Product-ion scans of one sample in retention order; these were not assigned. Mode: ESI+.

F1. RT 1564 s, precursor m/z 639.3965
    103.047 31
    105.069 999
    106.070 135
    129.067 24
    309.185 22
    327.168 24
    329.194 45
    331.223 80
    332.226 20
    373.211 20
    477.279 23
    619.435 22
    636.433 22
    637.377 21
    639.399 116

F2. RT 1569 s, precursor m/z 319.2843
    105.068 679
    107.081 143
    108.100 158
    111.105 155
    117.064 181
    118.075 166
    128.053 222
    133.099 999
    265.192 147
    283.208 132
    283.264 170
    285.239 811
    287.229 189
    300.251 147
    301.219 422
    302.221 207
    317.138 147
    317.201 253

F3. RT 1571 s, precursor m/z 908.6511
    105.060 644
    305.249 999
    336.157 565
    339.240 579
    358.233 565
    380.327 447
    412.244 552
    412.371 500
    413.266 762
    476.460 486
    503.314 631
    594.548 605
    648.948 513
    688.431 526
    702.578 565
    735.439 526
    857.609 526
    893.640 855

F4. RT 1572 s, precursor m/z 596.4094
    95.082 164
    97.095 94
    105.066 999
    106.071 166
    107.079 114
    109.097 141
    117.083 137
    133.084 113
    301.140 107
    309.201 183
    321.236 107
    329.195 115
    353.210 173
    372.229 106
    373.201 146
    397.243 93
    591.351 96
    594.359 160

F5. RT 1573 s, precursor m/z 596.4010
    95.081 48
    103.055 59
    105.066 999
    106.071 113
    109.100 42
    121.061 34
    133.081 55
    309.199 30
    315.145 36
    327.199 34
    328.165 30
    329.196 72
    353.211 74
    373.234 41
    441.271 37
    547.340 36
    577.103 28
    594.328 74

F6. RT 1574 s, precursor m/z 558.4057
    117.093 535
    265.204 321
    283.153 464
    291.211 627
    300.152 693
    301.067 346
    309.188 438
    318.158 301
    341.238 336
    349.271 657
    362.309 321
    384.320 382
    407.301 321
    423.310 423
    445.258 438
    528.407 316
    538.369 999
    556.467 530

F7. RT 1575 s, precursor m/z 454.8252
    96.045 129
    119.084 157
    122.059 148
    243.179 115
    270.136 118
    291.225 395
    301.127 118
    315.185 999
    317.153 196
    321.236 118
    329.179 134
    335.249 148
    337.253 221
    377.339 118
    409.319 118
    420.301 131
    437.386 129
    441.314 453

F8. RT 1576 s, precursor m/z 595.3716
    103.051 34
    105.068 999
    106.071 80
    133.079 27
    301.138 103
    302.135 32
    315.154 142
    316.153 44
    329.183 64
    356.184 23
    477.277 32
    478.276 21
    595.378 22

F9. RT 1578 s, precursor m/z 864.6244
    251.128 269
    256.255 275
    271.217 240
    295.202 245
    302.277 263
    315.246 269
    322.047 240
    350.319 240
    353.268 257
    386.198 280
    400.243 304
    423.356 368
    424.324 263
    455.263 240
    476.062 292
    848.609 999
    849.610 508
    864.628 321

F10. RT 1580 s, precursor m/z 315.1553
    98.056 37
    109.100 24
    115.047 26
    116.036 23
    139.099 25
    175.089 31
    253.247 27
    259.054 33
    279.233 54
    280.240 23
    284.095 31
    285.112 17
    289.258 23
    297.232 34
    299.241 45
    300.255 23
    313.217 74
    315.158 999

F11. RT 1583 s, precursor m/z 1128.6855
    103.048 27
    105.067 513
    106.074 37
    133.082 53
    253.155 20
    295.168 16
    327.171 90
    328.172 27
    329.188 249
    330.199 53
    353.182 28
    357.138 17
    373.214 42
    477.274 35
    564.267 16
    818.490 15
    1111.624 24
    1128.676 999

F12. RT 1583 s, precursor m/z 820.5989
    133.086 43
    262.187 29
    285.187 40
    343.120 36
    381.259 33
    389.320 31
    395.348 31
    399.241 37
    423.310 92
    503.311 30
    524.313 37
    531.174 32
    803.573 197
    804.567 319
    805.579 74
    806.566 33
    808.529 27
    820.589 999

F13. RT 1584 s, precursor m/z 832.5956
    101.055 999
    102.059 158
    270.018 74
    271.028 177
    285.149 88
    290.206 74
    297.071 90
    315.284 131
    336.309 79
    389.412 81
    424.321 129
    436.195 76
    445.291 127
    746.422 109
    815.552 131
    817.575 282
    818.583 246
    832.592 529

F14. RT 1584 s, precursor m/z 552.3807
    105.068 999
    106.088 43
    119.085 66
    133.080 60
    309.185 57
    327.190 71
    329.189 63
    343.120 72
    345.136 53
    373.205 60
    417.254 47
    477.306 46
    503.307 49
    520.329 51
    547.327 123
    550.399 53
    550.577 69
    552.375 110

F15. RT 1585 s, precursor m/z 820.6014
    295.218 36
    301.265 32
    302.270 31
    303.277 39
    351.192 49
    353.226 56
    397.247 34
    423.310 151
    454.292 30
    503.282 31
    577.355 28
    638.373 30
    803.582 186
    804.575 225
    805.577 85
    806.564 52
    807.531 31
    820.596 999

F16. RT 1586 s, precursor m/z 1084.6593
    95.084 14
    105.068 469
    106.073 36
    131.080 29
    133.082 51
    251.138 20
    327.183 24
    329.188 191
    330.188 59
    353.184 17
    373.217 32
    374.215 14
    433.253 17
    478.288 16
    1067.601 27
    1068.674 22
    1082.645 14
    1084.652 999

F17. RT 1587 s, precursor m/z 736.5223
    133.081 27
    261.210 27
    325.217 29
    327.252 31
    349.259 48
    370.289 32
    413.298 26
    447.286 32
    493.287 30
    549.466 26
    579.335 49
    580.338 35
    719.489 327
    720.493 164
    721.503 64
    733.534 84
    734.502 61
    736.518 999

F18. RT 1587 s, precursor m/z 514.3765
    115.070 240
    117.095 274
    130.045 180
    133.078 360
    271.201 220
    277.134 280
    291.224 234
    292.222 300
    301.126 237
    302.150 185
    309.182 308
    327.184 348
    365.328 619
    383.328 999
    397.224 251
    473.310 174
    512.287 342
    512.413 205

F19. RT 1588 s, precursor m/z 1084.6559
    103.048 50
    105.067 629
    106.072 52
    131.081 42
    133.082 84
    251.131 21
    253.156 17
    269.155 17
    327.171 25
    328.169 16
    329.189 222
    330.191 48
    373.214 29
    374.206 20
    477.273 21
    1067.606 34
    1068.631 18
    1084.649 999

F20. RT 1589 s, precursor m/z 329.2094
    97.068 75
    115.040 75
    117.075 125
    119.097 120
    128.056 91
    131.080 145
    135.112 68
    145.094 66
    187.106 149
    260.290 86
    262.029 70
    269.197 748
    270.177 224
    275.199 72
    311.312 122
    326.400 75
    327.211 199
    329.209 999

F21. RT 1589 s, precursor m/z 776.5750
    133.082 35
    265.156 16
    301.266 42
    309.196 16
    327.204 18
    397.244 23
    423.320 16
    441.267 15
    450.344 21
    591.365 21
    592.350 16
    671.488 20
    759.539 189
    760.545 144
    762.534 20
    763.498 14
    769.808 18
    776.566 999

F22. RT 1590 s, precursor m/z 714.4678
    105.068 72
    127.047 77
    270.029 77
    312.236 65
    343.131 57
    355.313 397
    356.317 69
    357.325 61
    364.268 53
    369.246 62
    373.331 999
    374.332 292
    389.292 62
    413.204 56
    523.469 238
    524.462 118
    696.414 81
    712.439 127

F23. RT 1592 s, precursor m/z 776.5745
    117.086 10
    133.087 26
    301.272 44
    343.129 15
    345.285 9
    353.209 17
    423.313 19
    441.261 16
    485.277 12
    521.389 11
    539.408 9
    591.343 28
    592.360 14
    716.507 17
    759.537 215
    760.548 152
    761.553 42
    776.569 999

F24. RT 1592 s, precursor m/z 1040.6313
    103.049 12
    105.067 444
    106.070 59
    121.064 23
    131.085 21
    133.085 50
    251.140 19
    253.161 12
    269.148 21
    327.171 23
    329.186 188
    330.187 73
    353.190 11
    371.182 12
    373.216 28
    1023.612 41
    1024.597 18
    1040.628 999

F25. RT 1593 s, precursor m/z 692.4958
    129.086 23
    299.249 54
    305.243 45
    349.263 50
    393.279 26
    413.269 32
    423.311 28
    425.308 21
    430.901 24
    535.313 23
    551.506 158
    552.504 86
    675.467 411
    676.466 84
    677.475 41
    689.523 35
    690.489 41
    692.489 999

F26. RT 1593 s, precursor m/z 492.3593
    107.081 689
    109.104 436
    115.140 529
    117.087 965
    133.081 999
    277.213 394
    280.167 529
    351.310 403
    355.254 563
    358.130 403
    359.234 512
    398.167 478
    441.331 403
    453.308 697
    454.324 478
    455.310 512
    490.272 680
    492.366 697

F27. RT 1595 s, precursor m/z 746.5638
    101.055 85
    103.050 30
    133.092 42
    301.148 30
    321.237 36
    336.205 30
    343.126 44
    423.302 41
    445.261 39
    547.326 51
    608.317 31
    668.414 32
    729.532 201
    730.540 87
    743.627 36
    744.348 32
    744.534 136
    746.554 999

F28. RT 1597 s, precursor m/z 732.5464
    133.082 19
    301.275 29
    302.270 8
    309.192 12
    353.220 22
    354.221 8
    365.136 14
    397.241 14
    441.251 8
    485.293 9
    486.307 8
    547.320 22
    548.345 9
    715.515 280
    716.519 90
    717.526 33
    719.499 8
    732.542 999

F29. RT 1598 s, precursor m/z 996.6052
    95.076 27
    103.050 34
    105.068 708
    106.076 83
    121.061 43
    131.084 23
    133.085 111
    251.135 21
    252.141 21
    313.168 20
    327.183 22
    329.187 205
    330.195 63
    477.271 38
    979.568 65
    980.569 106
    981.586 47
    996.599 999

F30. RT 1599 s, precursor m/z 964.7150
    115.067 236
    117.082 261
    133.086 212
    283.113 221
    289.289 241
    320.907 246
    341.109 236
    373.212 212
    397.287 212
    405.272 212
    455.335 266
    465.327 310
    467.348 217
    551.355 246
    566.135 241
    837.445 221
    949.653 453
    964.709 999

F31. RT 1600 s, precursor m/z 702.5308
    301.135 42
    320.118 45
    335.136 53
    337.172 38
    353.213 64
    399.262 36
    403.234 33
    423.300 50
    649.506 33
    665.445 59
    669.467 34
    685.505 291
    686.501 239
    687.496 72
    699.285 59
    700.270 80
    700.510 139
    702.529 999

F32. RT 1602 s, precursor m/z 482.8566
    103.968 420
    105.067 627
    117.079 420
    121.057 349
    283.173 999
    311.253 426
    329.219 384
    330.182 331
    345.174 461
    353.088 296
    361.259 438
    371.280 360
    406.266 390
    411.385 319
    423.294 402
    427.352 514
    466.416 567
    481.302 940

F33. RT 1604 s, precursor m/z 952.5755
    105.067 999
    106.073 276
    117.096 65
    123.110 47
    133.082 57
    327.191 60
    329.189 94
    330.181 72
    331.187 98
    374.207 65
    406.306 47
    477.267 69
    478.284 86
    523.378 62
    936.545 281
    937.560 193
    938.539 92
    952.579 149

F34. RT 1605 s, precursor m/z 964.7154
    105.067 85
    117.092 241
    291.214 182
    341.968 101
    343.115 87
    377.229 80
    407.320 80
    423.293 128
    426.328 87
    517.812 76
    563.331 110
    582.458 106
    693.608 83
    694.497 122
    755.392 80
    948.690 268
    949.678 216
    964.709 999

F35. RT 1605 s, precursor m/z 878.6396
    305.979 297
    316.283 265
    352.087 208
    359.268 208
    369.206 198
    423.299 999
    461.151 213
    477.242 219
    480.327 250
    485.094 193
    532.385 276
    564.398 198
    581.320 193
    600.387 198
    681.442 203
    766.589 250
    785.755 203
    795.468 354

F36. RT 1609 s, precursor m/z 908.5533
    95.083 132
    105.070 999
    106.070 584
    110.101 132
    121.062 244
    122.074 123
    287.099 137
    327.212 135
    329.186 222
    337.204 123
    419.288 165
    423.293 192
    479.277 132
    685.416 200
    719.377 225
    789.477 211
    892.531 211
    893.550 513

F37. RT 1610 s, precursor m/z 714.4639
    95.080 39
    109.100 46
    127.035 57
    163.065 21
    325.109 41
    355.318 490
    356.322 137
    373.329 999
    374.334 260
    375.333 45

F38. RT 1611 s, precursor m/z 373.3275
    95.072 230
    97.080 145
    101.040 145
    105.083 122
    108.088 135
    116.066 120
    121.064 122
    138.056 140
    258.182 169
    291.016 118
    299.283 211
    316.098 110
    322.107 113
    333.194 113
    355.305 899
    356.334 289
    370.423 191
    371.426 999

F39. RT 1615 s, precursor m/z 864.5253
    103.047 88
    105.068 999
    106.071 270
    133.089 88
    251.134 53
    329.186 112
    330.195 107
    373.217 72
    409.305 49
    478.282 132
    700.428 49
    743.422 66
    744.439 193
    745.446 53
    847.508 61
    848.494 412
    849.501 327
    864.534 93

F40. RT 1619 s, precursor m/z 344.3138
    91.047 24
    95.080 23
    106.083 999
    107.085 98
    109.103 24
    124.002 25
    267.189 28
    274.244 24
    280.270 25
    283.261 388
    284.271 98
    285.267 26
    326.299 145
    327.193 41
    327.309 35
    342.270 71
    342.408 25
    344.315 570

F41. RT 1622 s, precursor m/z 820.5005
    105.068 999
    106.073 90
    129.014 74
    133.082 88
    329.166 187
    361.217 78
    403.227 266
    404.230 65
    425.208 120
    595.349 72
    596.346 70
    699.404 169
    700.414 254
    701.406 96
    803.461 196
    804.475 358
    805.482 90
    820.498 711

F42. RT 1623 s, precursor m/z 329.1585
    105.067 672
    109.105 369
    111.003 260
    113.094 311
    119.044 453
    120.095 235
    129.014 848
    130.025 386
    131.049 243
    153.164 218
    259.238 999
    285.222 395
    292.267 252
    292.960 218
    293.274 554
    295.253 655
    302.065 302
    327.217 630

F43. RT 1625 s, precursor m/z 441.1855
    103.052 307
    105.066 999
    170.085 293
    296.003 321
    304.083 400
    307.185 293
    324.075 814
    325.265 357
    345.318 285
    364.381 285
    389.328 400
    408.293 328
    412.274 378
    421.339 371
    422.341 507
    437.350 385
    439.314 678
    441.190 621

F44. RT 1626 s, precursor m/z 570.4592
    105.065 304
    109.097 75
    283.164 96
    309.184 56
    315.283 127
    316.293 59
    319.163 58
    327.190 113
    354.297 68
    371.229 488
    372.230 68
    538.355 74
    552.405 92
    553.429 999
    554.432 339
    555.433 158
    556.410 90
    568.369 75

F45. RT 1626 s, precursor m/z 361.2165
    96.082 262
    105.063 333
    111.003 340
    113.061 248
    125.060 241
    255.155 227
    256.103 269
    287.233 262
    308.289 999
    315.154 333
    319.120 269
    330.176 439
    331.193 283
    334.233 290
    344.263 531
    359.172 241
    359.250 347
    361.212 623

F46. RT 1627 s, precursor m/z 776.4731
    105.068 845
    106.073 119
    121.067 61
    133.084 71
    329.189 76
    330.196 31
    373.212 62
    477.275 79
    478.291 31
    551.319 166
    552.314 102
    655.381 489
    656.383 322
    657.382 68
    759.444 406
    760.450 314
    761.463 77
    776.471 999

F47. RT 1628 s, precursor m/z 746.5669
    111.111 11
    271.266 11
    315.286 18
    319.199 13
    353.204 13
    365.193 21
    397.246 21
    425.214 45
    426.215 11
    547.321 39
    548.337 23
    729.532 168
    730.540 73
    731.555 24
    743.517 16
    744.400 12
    744.560 26
    746.560 999

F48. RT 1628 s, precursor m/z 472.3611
    103.058 84
    105.073 73
    118.071 73
    121.069 73
    291.230 999
    292.228 135
    293.172 102
    305.241 112
    311.186 280
    315.178 713
    316.178 73
    329.191 284
    330.193 82
    331.256 67
    335.246 88
    455.328 233
    456.336 104
    457.372 59

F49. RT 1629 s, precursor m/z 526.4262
    105.032 73
    107.075 60
    117.062 53
    134.092 61
    283.172 79
    284.177 53
    301.160 100
    315.286 57
    327.202 842
    328.212 111
    421.348 75
    465.379 62
    483.374 54
    509.401 999
    510.410 187
    523.369 53
    524.354 93
    524.556 103

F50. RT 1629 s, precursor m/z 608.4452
    93.067 516
    115.060 365
    117.084 907
    283.262 379
    291.208 640
    301.138 999
    307.249 613
    309.195 803
    317.108 444
    357.137 346
    407.289 509
    509.364 496
    525.318 587
    588.404 561
    589.434 679
    591.449 555
    605.438 542
    606.381 561

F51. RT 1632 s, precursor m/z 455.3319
    105.066 680
    119.081 362
    146.058 281
    273.048 300
    299.177 287
    317.252 462
    321.219 381
    322.244 431
    335.244 337
    370.250 256
    381.351 300
    413.295 350
    417.322 387
    421.323 368
    438.329 418
    440.304 393
    441.303 450
    453.274 999

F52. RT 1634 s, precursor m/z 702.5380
    117.089 15
    271.250 19
    283.264 26
    309.186 21
    315.289 27
    327.204 16
    353.213 19
    425.219 48
    426.221 28
    485.296 30
    503.303 71
    597.445 21
    665.491 15
    685.507 349
    686.508 139
    687.516 37
    700.463 45
    702.532 999

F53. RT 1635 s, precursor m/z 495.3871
    103.044 352
    109.094 514
    115.078 310
    130.048 359
    284.807 310
    331.169 394
    341.285 324
    417.333 359
    427.334 338
    435.348 549
    441.333 598
    443.359 415
    447.290 563
    453.371 352
    461.326 408
    462.330 429
    492.429 359
    493.335 999

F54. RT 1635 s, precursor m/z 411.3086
    91.048 216
    105.068 530
    109.094 188
    110.061 249
    117.067 450
    123.111 197
    275.181 197
    281.182 249
    291.222 230
    305.236 197
    313.091 188
    365.142 192
    376.377 216
    377.357 183
    392.165 188
    395.192 192
    409.293 999
    411.309 694

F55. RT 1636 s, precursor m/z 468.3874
    117.087 22
    133.081 102
    134.089 34
    283.172 370
    284.172 40
    301.275 102
    363.304 40
    407.339 64
    451.359 999
    452.362 188
    453.359 26

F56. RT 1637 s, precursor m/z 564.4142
    117.083 999
    279.113 270
    291.210 460
    320.195 228
    339.222 261
    357.147 232
    403.231 375
    404.226 240
    405.240 430
    423.304 489
    465.346 455
    466.335 232
    468.415 261
    482.384 257
    544.394 350
    547.372 350
    561.411 266
    562.376 379

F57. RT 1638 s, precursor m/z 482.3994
    100.087 70
    107.078 107
    110.091 91
    117.068 69
    133.083 139
    136.122 74
    283.174 999
    284.178 121
    300.029 69
    315.287 134
    327.148 76
    399.286 85
    412.408 67
    445.334 76
    462.274 76
    465.370 886
    466.387 200
    480.336 124

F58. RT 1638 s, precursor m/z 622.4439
    95.079 490
    111.118 269
    177.098 188
    270.033 214
    291.189 201
    309.177 464
    337.302 188
    345.222 208
    366.151 298
    371.231 266
    395.273 260
    397.228 350
    419.151 217
    425.226 191
    473.340 198
    607.321 191
    619.427 590
    620.441 999

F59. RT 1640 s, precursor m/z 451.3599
    96.056 191
    113.120 204
    273.123 195
    283.178 581
    287.231 191
    293.150 213
    301.359 209
    311.156 213
    317.923 236
    332.006 204
    337.298 268
    344.393 300
    355.269 218
    365.162 268
    403.105 195
    416.261 486
    432.317 191
    449.317 999

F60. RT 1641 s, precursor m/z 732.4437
    105.068 813
    106.072 101
    329.184 81
    350.118 46
    365.148 146
    366.150 46
    373.221 44
    507.291 463
    508.296 109
    611.354 999
    612.356 454
    613.366 112
    715.417 437
    716.421 272
    717.427 62
    729.286 74
    730.294 70
    732.445 855

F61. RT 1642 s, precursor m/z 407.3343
    93.064 305
    95.074 298
    97.098 262
    107.043 269
    133.084 602
    189.159 376
    270.045 369
    290.229 276
    295.183 283
    305.261 361
    311.173 376
    329.179 283
    365.284 276
    372.276 283
    374.274 290
    391.366 369
    405.271 999
    407.331 602

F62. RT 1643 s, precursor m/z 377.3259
    105.061 382
    115.035 470
    121.059 431
    188.007 480
    210.075 362
    279.037 353
    296.126 401
    312.183 372
    330.311 470
    334.957 382
    341.268 421
    359.248 470
    360.054 500
    361.158 754
    361.274 500
    362.348 343
    363.321 999
    375.235 803

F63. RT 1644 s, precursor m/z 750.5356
    117.065 40
    121.059 64
    283.162 40
    283.275 55
    387.132 119
    455.273 47
    507.267 154
    607.358 42
    657.454 101
    663.452 41
    730.544 73
    731.529 51
    733.505 168
    734.508 88
    747.562 230
    748.554 114
    748.796 42
    750.532 999

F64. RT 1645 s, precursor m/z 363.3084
    97.096 234
    100.104 923
    105.062 820
    107.060 400
    110.049 317
    117.060 262
    263.239 379
    274.205 289
    280.274 400
    284.126 276
    285.215 282
    291.224 255
    295.238 255
    319.275 358
    323.146 365
    327.116 255
    344.211 324
    361.268 999

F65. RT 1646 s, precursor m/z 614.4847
    101.058 31
    133.080 79
    271.264 27
    315.283 100
    327.209 59
    329.241 25
    353.206 24
    371.232 67
    397.235 36
    415.250 564
    416.258 109
    509.391 37
    553.429 34
    579.403 25
    597.451 798
    598.455 373
    599.457 73
    614.480 999

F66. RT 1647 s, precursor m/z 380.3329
    89.053 27
    107.071 38
    111.113 32
    133.084 197
    151.095 22
    319.281 29
    363.306 999
    364.312 226
    365.310 32

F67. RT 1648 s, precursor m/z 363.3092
    96.083 84
    103.038 63
    113.123 71
    125.127 79
    133.081 178
    239.086 92
    251.036 84
    259.066 69
    280.255 84
    281.237 77
    301.273 111
    303.141 69
    319.282 117
    320.271 88
    323.078 82
    360.330 84
    361.075 65
    361.276 999

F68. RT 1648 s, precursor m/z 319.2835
    94.070 790
    95.067 177
    106.905 338
    107.063 774
    133.076 999
    255.890 451
    294.899 467
    317.228 403

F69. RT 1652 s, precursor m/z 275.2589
    107.076 999
    108.096 461
    255.174 77
    273.121 355

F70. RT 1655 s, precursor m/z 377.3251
    95.080 121
    103.040 130
    104.045 108
    117.068 81
    123.117 113
    133.085 113
    276.229 111
    313.267 108
    319.277 86
    325.177 101
    337.161 135
    343.105 123
    343.225 261
    344.226 106
    363.307 999
    371.286 108
    374.380 101
    375.302 290

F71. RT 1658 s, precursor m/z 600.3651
    105.067 674
    106.071 79
    133.087 34
    271.152 384
    272.155 34
    275.256 76
    297.238 999
    298.233 71
    307.185 97
    329.175 126
    370.191 25
    375.215 832
    376.219 201
    377.229 28
    477.275 31
    479.278 187
    480.278 91
    583.421 40

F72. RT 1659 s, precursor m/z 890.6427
    101.051 720
    128.082 646
    173.113 558
    293.212 999
    297.238 558
    389.201 705
    392.419 573
    395.341 573
    424.317 646
    430.923 691
    435.329 602
    435.477 999
    438.397 808
    470.129 676
    493.262 779
    497.307 911
    603.552 632
    633.631 691

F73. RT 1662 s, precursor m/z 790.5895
    117.091 93
    283.254 45
    289.715 38
    309.174 74
    309.700 34
    338.099 37
    407.278 39
    423.304 197
    521.177 36
    551.503 63
    552.494 33
    591.337 53
    593.371 37
    603.524 102
    773.570 132
    774.564 64
    776.542 34
    790.583 999

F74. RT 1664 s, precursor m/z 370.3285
    88.067 24
    105.072 21
    106.084 288
    107.085 27
    309.277 132
    310.276 38
    329.175 66
    352.312 45
    353.321 33
    368.424 999
    370.330 269

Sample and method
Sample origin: Bacteria (unidentified marine isolate)
Mass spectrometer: micrOTOF-Q II
Material: bacterial culture extract
Extract: ethyl acetate
Insecticidal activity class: C
Medium: A1 liquid medium
Method: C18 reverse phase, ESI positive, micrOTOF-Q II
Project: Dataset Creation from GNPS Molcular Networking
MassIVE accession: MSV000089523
